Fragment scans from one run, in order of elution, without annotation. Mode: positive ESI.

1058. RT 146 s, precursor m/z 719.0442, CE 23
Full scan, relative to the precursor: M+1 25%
large (30-100%)	599.115
small (0-10%)	142.939,228.968,103.076,643.953,281.739,89.060,322.363,84.121

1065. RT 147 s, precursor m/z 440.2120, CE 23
large (30-100%)	440.212
small (0-10%)	311.130,243.095,80.948,150.916,68.074

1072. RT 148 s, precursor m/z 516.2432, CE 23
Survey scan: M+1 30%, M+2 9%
large (30-100%)	516.243
small (0-10%)	407.073,351.014,243.025,147.186,303.047,181.100,72.962

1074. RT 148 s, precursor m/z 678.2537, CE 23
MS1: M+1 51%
large (30-100%)	228.970,359.411,172.208,267.766,408.351,472.413,344.298,168.996

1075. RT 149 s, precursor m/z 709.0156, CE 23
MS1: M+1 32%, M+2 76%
large (30-100%)	599.115,709.016
medium (10-30%)	651.057
small (0-10%)	600.117,202.089,645.604,512.369,164.818,660.936,228.964,660.860

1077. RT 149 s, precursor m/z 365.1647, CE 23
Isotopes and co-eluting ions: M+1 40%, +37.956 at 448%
large (30-100%)	365.165
small (0-10%)	196.076,319.232,83.106,150.130,177.047,218.863,171.025

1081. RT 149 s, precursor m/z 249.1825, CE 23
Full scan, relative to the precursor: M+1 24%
large (30-100%)	249.183
small (0-10%)	228.966,77.931,208.095,66.023

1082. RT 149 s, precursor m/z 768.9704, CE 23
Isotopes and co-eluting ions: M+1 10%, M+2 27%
large (30-100%)	599.115
medium (10-30%)	192.845,601.123
small (0-10%)	228.968,709.014,600.121,711.012,360.069,598.388,482.255,255.117

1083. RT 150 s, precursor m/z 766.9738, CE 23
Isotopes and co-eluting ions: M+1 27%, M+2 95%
large (30-100%)	599.115
medium (10-30%)	190.848
small (0-10%)	228.964,385.700,113.059,561.882,709.012,497.809,734.385

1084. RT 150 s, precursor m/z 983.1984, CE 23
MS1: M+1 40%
large (30-100%)	599.114
medium (10-30%)	600.117,202.089,822.269,131.957

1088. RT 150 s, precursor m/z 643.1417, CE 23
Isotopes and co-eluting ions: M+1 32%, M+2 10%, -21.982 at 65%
large (30-100%)	643.141

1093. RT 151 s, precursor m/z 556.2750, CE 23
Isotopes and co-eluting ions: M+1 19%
large (30-100%)	295.812,228.966,499.092,328.778,277.170,274.852,504.955,108.031,418.112

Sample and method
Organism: Homo sapiens
Mass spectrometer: Thermo Orbitrap Exploris 240
Preparation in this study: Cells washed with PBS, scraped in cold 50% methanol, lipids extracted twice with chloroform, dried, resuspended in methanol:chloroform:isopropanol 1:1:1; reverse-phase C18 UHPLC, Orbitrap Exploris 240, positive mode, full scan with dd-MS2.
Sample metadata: treatment: HCMV infection (TB40/E-GFP); time: 24 hours post infection; material: cultured fibroblast cells; strain: HFF-hTERT fibroblasts
Dataset: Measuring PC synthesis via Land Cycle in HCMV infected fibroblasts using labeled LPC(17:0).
